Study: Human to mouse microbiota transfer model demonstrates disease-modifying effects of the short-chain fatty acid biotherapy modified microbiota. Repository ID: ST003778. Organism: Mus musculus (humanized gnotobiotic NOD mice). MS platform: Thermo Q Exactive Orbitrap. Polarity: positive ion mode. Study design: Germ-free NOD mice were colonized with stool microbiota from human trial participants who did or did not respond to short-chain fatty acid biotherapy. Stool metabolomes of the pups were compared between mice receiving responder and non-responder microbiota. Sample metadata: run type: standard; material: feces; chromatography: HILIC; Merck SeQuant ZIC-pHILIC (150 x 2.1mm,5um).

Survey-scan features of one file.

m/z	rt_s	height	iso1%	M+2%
194.1180	425	7.6e5	-	-
118.0862	425	7.1e5	-	-
139.0181	425	6.7e5	-	-
95.0603	426	2.9e6	-	-
385.0981	426	2.8e6	-	-
154.0978	427	3.7e8	8	-
282.0588	427	7.1e6	-	-
155.0947	427	4.3e6	-	-
307.1205	427	3.5e6	-	-
281.9992	427	2.5e6	-	-
178.0723	427	1.1e6	-	-
136.0871	428	2.8e6	-	-
285.6135	428	8.8e5	-	-
135.0537	428	8.2e5	-	-
112.0871	429	4.2e6	-	-
154.1145	429	2.7e6	-	-
282.2490	429	2.7e6	-	-
286.1130	429	2.6e6	-	-
351.2503	429	1.2e6	-	-
144.9277	429	1.2e6	-	-
239.1278	429	8.1e5	-	-
149.0697	429	7.9e5	-	-
282.1615	430	1.0e7	-	-
282.0687	431	7.5e6	11	-
85.0283	431	7.0e5	-	-
304.3006	431	5.9e5	-	-
154.1213	431	2.1e6	-	-
453.8456	431	1.1e6	-	-
282.1194	432	1.7e9	13	1
150.0773	432	6.2e7	7	-
308.1163	432	1.3e7	-	-
151.0747	432	1.5e6	-	-
192.0880	432	1.2e6	-	-
286.6140	432	9.9e5	-	-
133.0501	432	8.6e5	-	-
97.9913	432	7.7e5	-	-
386.0937	433	1.2e7	21	-
282.0937	434	9.1e6	-	-
150.0682	434	9.4e5	-	-
267.0958	434	6.1e5	-	-
